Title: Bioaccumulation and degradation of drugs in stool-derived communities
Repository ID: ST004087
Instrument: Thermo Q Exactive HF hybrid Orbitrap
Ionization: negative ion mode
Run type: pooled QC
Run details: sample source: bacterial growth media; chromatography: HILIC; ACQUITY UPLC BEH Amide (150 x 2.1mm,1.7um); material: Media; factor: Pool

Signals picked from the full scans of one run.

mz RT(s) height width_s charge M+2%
207.836 27 1.9e5 1 - -
199.805 27 1.8e5 3 - -
248.922 27 1.4e5 2 - -
100.933 28 1.0e6 5 - -
162.838 28 8.3e5 7 - -
242.013 28 4.1e5 3 - -
189.858 28 3.8e5 3 - -
129.019 28 2.6e5 4 - -
151.051 28 2.2e5 5 - -
256.130 28 1.6e5 3 - -
94.994 28 1.1e6 4 - -
116.928 28 1.1e6 4 - -
160.841 28 9.2e5 7 - -
180.899 28 3.5e5 3 - -
146.965 28 2.8e5 3 - -
164.836 28 2.7e5 6 - -
225.061 28 1.8e5 5 - -
207.918 28 1.7e5 2 - -
136.909 28 1.7e5 3 - -
231.089 28 1.2e6 6 1 -
222.113 28 3.7e5 3 - -
140.985 28 3.1e5 3 - -
240.911 28 2.9e5 3 - -
263.114 28 2.7e5 5 - -
245.947 28 2.0e5 8 - -
119.946 28 1.5e5 2 - -
214.087 29 1.2e6 2 - -
208.098 29 9.6e5 2 - -
184.134 29 9.3e5 2 - -
189.040 29 4.6e5 3 - -
173.118 29 3.4e5 2 - -
256.192 29 3.3e5 2 - -
198.059 29 3.0e5 1 - -
215.033 29 2.9e5 3 - -
132.867 29 2.4e5 10 - -
152.071 29 1.9e5 3 - -
231.124 29 1.9e5 3 - -
204.028 29 1.7e5 2 - -
214.108 29 1.4e6 2 - -
253.062 29 1.4e6 2 1 -
172.080 29 7.9e5 2 - -
276.124 29 6.4e5 2 - -
217.108 29 4.9e5 7 - -
112.040 29 3.6e5 2 - -
194.082 29 3.0e5 3 - -
141.055 29 2.8e5 3 - -
239.092 29 2.3e5 4 - -
142.050 29 1.4e5 7 - -
145.086 30 1.2e6 3 - -
159.102 30 1.2e6 3 - -
138.055 30 9.2e5 3 - -
313.177 30 8.7e5 2 - -
229.144 30 7.6e5 3 1 -
228.160 30 7.3e5 2 - -
169.050 30 7.0e5 3 - -
125.060 30 6.9e5 3 - -
115.039 30 6.6e5 4 - -
226.108 30 6.3e5 4 - -
169.086 30 4.7e5 4 - -
183.066 30 4.3e5 3 - -
260.096 30 4.1e5 2 - -
158.064 30 3.3e5 2 - -
262.109 30 3.2e5 2 - -
153.055 30 3.0e5 2 - -
170.118 30 2.7e5 2 - -
225.077 30 2.2e5 3 - -
325.176 30 2.0e5 3 - -
258.051 30 1.8e5 3 - -
181.087 30 1.6e5 3 - -
380.156 30 1.6e5 2 - -
256.098 30 1.4e5 3 - -
284.114 30 1.4e5 2 - -
285.071 30 1.4e5 3 - -
299.161 30 1.3e6 3 1 -
214.145 30 8.7e5 3 - -
213.077 30 4.5e5 5 - -
341.021 30 3.6e5 3 - -
154.050 30 2.4e5 6 - -
206.064 30 2.1e5 2 - -
134.865 30 1.4e5 10 - -
268.081 30 7.7e5 3 - -
157.050 30 6.4e5 4 - -
401.194 30 4.3e5 3 - -
300.018 30 4.2e5 3 - -
283.076 30 3.2e5 3 - -
128.107 30 3.0e5 3 - -
182.118 30 2.7e5 3 - -
168.102 30 1.9e5 6 - -
237.124 30 1.7e5 5 - -
137.035 30 1.6e5 8 - -
423.176 30 1.4e5 2 - -
346.023 30 1.3e5 2 - -
229.108 31 1.1e6 3 1 -
239.140 31 9.1e5 4 1 -
215.129 31 5.5e5 3 - -
203.092 31 4.2e5 11 - -
139.076 31 3.3e5 4 - -
325.966 31 2.4e5 3 - -
248.093 31 1.8e5 4 - -
167.071 31 1.7e5 4 - -
347.161 31 1.6e5 3 - -
111.081 31 1.5e5 3 - -
315.218 31 1.4e5 2 - -
98.024 31 1.3e6 2 - -
172.061 31 8.8e5 2 - -
162.055 31 8.0e5 7 - -
262.145 31 6.5e5 3 1 -
401.230 31 5.0e5 2 - -
153.022 31 4.5e5 2 - -
201.040 31 3.6e5 2 - -
314.122 31 3.1e5 2 - -
268.117 31 2.4e5 2 - -
239.997 31 2.3e5 2 - -
212.129 31 1.9e5 4 - -
236.106 31 1.8e5 2 - -
271.082 31 1.7e5 4 - -
387.178 31 1.6e5 2 - -
250.120 31 1.6e5 3 - -
175.024 31 1.5e5 2 - -
211.061 31 1.5e5 5 - -
97.065 32 1.4e6 1 - -
212.093 32 3.8e5 5 - -
130.032 32 2.6e5 4 - -
231.160 32 2.4e5 2 - -
179.034 32 2.3e5 4 - -
248.129 32 2.1e5 3 - -
269.187 32 1.8e5 3 - -
226.054 32 1.4e5 5 - -
128.948 32 9.6e5 2 - -
343.049 32 8.3e5 2 - -
354.240 32 8.1e5 3 1 -
197.045 32 5.2e5 7 - -
255.172 32 4.7e5 6 - -
244.098 32 4.2e5 5 - -
194.996 32 4.2e5 2 - -
178.050 32 4.0e5 4 - -
259.192 32 3.9e5 2 - -
229.072 32 3.3e5 3 - -
163.040 32 3.2e5 2 - -
299.919 32 2.8e5 10 - -
273.098 32 2.5e5 7 - -
301.202 32 2.4e5 2 - -
199.059 32 2.2e5 7 - -
256.119 32 2.1e5 3 - -
216.088 32 2.0e5 4 - -
269.060 32 2.0e5 3 - -
241.119 32 1.7e5 3 - -
127.951 32 1.5e5 2 - -
267.135 32 1.4e5 11 - -
272.114 32 1.4e5 5 - -
285.146 33 7.1e5 6 - -
190.087 33 6.8e5 5 - -
225.124 33 6.3e5 5 1 -
110.024 33 4.2e5 2 - -
253.002 33 4.2e5 2 - -
93.034 33 4.0e5 3 - -
230.082 33 3.8e5 7 - -
152.035 33 3.6e5 3 - -
214.072 33 3.5e5 6 - -
177.040 33 3.4e5 5 - -
174.059 33 3.0e5 6 - -
119.975 33 2.8e5 2 - -
232.101 33 2.7e5 3 - -
269.114 33 2.6e5 6 - -
396.214 33 2.2e5 3 - -
275.150 33 2.1e5 7 - -
194.046 33 2.0e5 8 - -
253.119 33 1.9e5 3 - -
227.054 33 1.8e5 2 - -
79.956 33 1.6e5 2 - -
242.103 33 1.5e5 9 - -
464.163 33 1.5e5 2 - -
388.225 33 1.5e5 2 - -
181.061 33 1.4e5 5 - -
230.140 33 1.4e5 3 - -
207.008 33 1.4e5 5 - -
346.151 33 1.4e5 2 - -
238.108 33 1.0e6 6 1 -
273.171 33 3.6e5 2 - -
224.093 33 3.5e5 6 - -
230.996 33 3.5e5 4 - -
283.130 33 3.5e5 5 - -
512.148 33 3.3e5 2 - -
292.119 33 2.1e5 6 - -
297.145 33 2.0e5 5 - -
340.224 33 1.8e5 5 - -
291.145 33 1.8e5 6 - -
319.140 33 1.7e5 2 - -
254.103 33 1.7e5 7 - -
303.145 33 1.4e5 3 - -
153.066 33 1.3e6 5 1 -
271.130 33 6.5e5 6 1 42
188.897 33 3.0e5 3 - -
329.233 33 2.7e5 3 - -
299.198 33 2.1e5 3 - -
203.128 33 2.0e5 3 - -
355.129 33 1.9e5 4 - -
419.951 33 1.6e5 9 - -
261.134 33 1.6e5 6 - -
223.109 33 1.5e5 4 - -
182.045 33 1.5e5 4 - -
123.056 33 1.4e5 2 - -
256.130 33 1.4e5 3 - -
331.022 33 1.3e5 12 - -
126.019 34 5.4e5 3 - -
309.146 34 2.6e5 4 - -
241.156 34 2.5e5 7 - -
289.156 34 1.5e5 7 - -
188.998 34 1.3e5 17 - -
95.024 34 7.5e5 4 - -
242.013 34 6.0e5 4 - -
285.182 34 5.4e5 5 1 -
330.135 34 5.4e5 2 1 -
239.868 34 1.7e5 3 - -
190.894 34 1.5e5 3 - -
309.125 35 2.0e5 3 - -
220.947 35 1.7e5 3 - -
437.291 35 1.5e5 3 - -
321.148 35 1.5e5 8 - -
109.040 35 1.3e5 5 - -
187.061 35 1.1e6 4 - -
153.030 35 5.1e5 2 - -
216.980 35 4.8e5 5 - -
205.073 35 4.1e5 4 - -
275.140 35 4.0e5 4 - -
185.042 35 2.6e5 4 - -
245.093 35 1.4e5 3 - -
228.070 35 1.3e5 13 - -
271.167 35 7.0e5 7 1 -
167.034 35 4.7e5 5 - -
182.009 35 4.5e5 5 - -
250.109 35 3.5e5 5 - -
255.932 35 3.3e5 5 - -
127.076 35 2.8e5 3 - -
157.086 35 2.5e5 3 - -
259.155 35 2.0e5 7 - -
421.948 35 1.6e5 10 - -
204.899 35 1.6e5 3 - -
179.046 35 1.6e5 3 - -
385.160 35 1.5e5 3 - -
110.957 36 9.6e5 1 - -
273.088 36 3.2e5 6 - -
207.051 36 2.6e5 4 - -
233.103 36 1.7e5 8 - -
257.984 36 1.6e5 3 - -
218.085 36 1.5e6 6 1 6
78.985 36 1.1e6 2 - -
260.970 36 1.0e6 3 - -
115.025 36 8.1e5 4 - -
229.033 36 7.7e5 3 - -
323.098 36 4.3e5 2 - -
160.069 36 3.3e5 3 - -
279.108 36 2.9e5 3 - -
199.072 36 2.9e5 2 - -
377.018 36 2.5e5 2 - -
244.028 36 2.3e5 3 - -
301.974 36 2.3e5 3 - -
333.028 36 2.2e5 2 - -
317.172 36 2.1e5 5 - -
147.044 36 1.9e5 5 - -
345.080 36 1.7e5 2 - -
202.072 36 1.6e5 12 - -
257.114 37 6.2e5 5 - -
228.034 37 4.3e5 8 - -
198.077 37 3.0e5 6 - -
244.157 37 2.5e5 3 - -
108.045 37 2.4e5 3 - -
128.071 37 2.3e5 6 - -
217.072 37 2.0e5 12 - -
123.019 37 1.9e5 4 - -
180.030 37 1.8e5 10 - -
143.051 37 1.8e5 3 - -
421.162 37 1.7e5 2 - -
216.124 37 1.6e5 12 - -
252.948 37 1.6e5 5 - -
275.038 37 1.5e5 3 - -
172.137 37 1.5e5 4 - -
184.043 37 1.4e5 7 - -
199.978 37 1.4e5 3 - -
334.151 37 1.4e5 3 - -
305.115 37 1.1e6 6 1 -
186.023 37 9.3e5 4 - -
142.032 37 9.0e5 4 - -
220.098 37 6.5e5 4 - -
295.085 37 4.0e5 3 - -
171.027 37 3.6e5 2 - -
451.293 37 2.8e5 6 - -
212.038 37 2.4e5 4 - -
63.962 37 2.2e5 4 - -
339.156 37 2.2e5 4 - -
274.093 37 2.0e5 4 - -
358.166 37 2.0e5 6 - -
168.066 37 1.6e5 4 - -
278.104 37 1.6e5 10 - -
250.941 37 1.6e5 3 - -
175.097 37 1.5e5 5 - -
297.082 37 1.5e5 3 - -
258.154 37 1.4e5 4 - -
271.109 37 1.3e5 6 - -
185.081 38 7.8e5 6 - -
203.056 38 5.6e5 3 - -
202.965 38 4.9e5 3 - -
99.044 38 4.6e5 3 - -
185.962 38 1.9e5 3 - -
176.046 38 1.5e5 3 - -
295.130 38 1.4e5 5 - -
130.087 38 9.1e5 5 - -
180.981 38 4.0e5 8 - -
303.156 38 3.5e5 6 - -
206.997 38 3.2e5 4 - -
117.033 38 2.9e5 4 - -
262.109 38 2.6e5 5 - -
264.018 38 2.2e5 8 - -
286.091 38 2.2e5 5 - -
209.082 38 1.5e5 8 - -
257.151 38 1.1e6 5 - -
125.024 38 5.7e5 4 - -
139.003 38 1.9e5 2 - -
240.086 38 1.9e5 4 - -
236.830 38 1.5e5 3 - -
139.051 39 8.1e5 4 - -
144.045 39 7.7e5 4 - -
334.162 39 4.4e5 4 - -
231.124 39 2.9e5 3 - -
257.076 39 2.7e5 3 - -
349.137 39 2.3e5 3 - -
283.166 39 2.1e5 6 - -
445.194 39 1.8e5 2 - -
318.028 39 1.7e5 4 - -
143.864 39 1.7e5 8 - -
371.144 39 1.6e5 5 - -
286.141 39 1.5e5 6 - -
204.066 39 1.4e5 2 - -
320.146 39 1.2e6 4 - -
263.850 39 3.7e5 5 - -
308.099 39 3.2e5 3 - -
352.009 39 3.0e5 3 - -
178.965 39 2.5e5 3 - -
334.126 39 1.4e5 5 - -
335.018 39 1.4e5 2 - -
111.957 39 1.3e5 6 - -
235.093 40 3.0e5 3 - -
139.039 40 1.7e5 6 - -
315.099 40 1.5e5 10 - -
141.867 40 2.6e5 6 - -
208.856 40 2.2e5 7 - -
191.855 40 2.2e5 8 - -
265.847 40 1.5e5 4 - -
210.854 40 1.4e5 7 - -
145.050 41 1.2e6 3 1 -
131.034 41 1.0e6 3 - -
306.131 41 3.4e5 6 - -
122.893 41 3.1e5 6 - -
113.008 41 2.6e5 6 - -
204.070 41 2.1e5 7 - -
129.975 41 1.3e5 5 - -
207.918 41 5.8e5 5 - -
195.935 41 5.1e5 5 - -
404.105 41 1.9e5 6 - -
114.055 41 8.5e5 8 - -
290.869 41 6.7e5 4 - -
212.884 41 6.1e5 6 - -
224.909 41 5.3e5 6 - -
195.953 41 3.4e5 5 - -
170.884 41 3.1e5 6 - -
103.919 41 2.6e5 5 - -
121.076 41 2.5e5 3 - -
184.007 41 2.0e5 9 - -
141.055 41 2.0e5 3 - -
193.910 41 1.7e5 3 - -
112.971 41 1.6e5 6 - -
140.017 41 1.4e5 7 - -
337.957 41 1.4e5 3 - -
364.173 41 1.4e5 4 - -
124.040 42 1.1e6 6 1 -
248.922 42 1.1e6 6 - -
168.886 42 1.0e6 6 - -
264.088 42 5.4e5 5 1 -
102.985 42 5.1e5 3 - -
320.110 42 3.9e5 6 - -
232.028 42 3.3e5 6 - -
257.819 42 3.3e5 6 - -
292.896 42 3.2e5 4 - -
366.152 42 3.2e5 6 - -
240.902 42 3.1e5 5 - -
255.822 42 3.0e5 7 - -
213.916 42 2.8e5 4 - -
388.136 42 2.7e5 4 - -
245.895 42 2.7e5 5 - -
293.097 42 2.1e5 6 - -
60.474 42 1.7e5 4 - -
60.475 42 1.5e5 4 - -
185.865 42 1.5e5 7 - -
249.849 42 1.4e5 3 - -
230.103 42 1.4e6 6 1 -
239.904 42 1.2e6 5 - -
239.067 42 9.9e5 2 1 -
337.993 42 4.1e5 4 - -
186.897 42 3.4e5 6 - -
272.093 42 2.7e5 11 - -
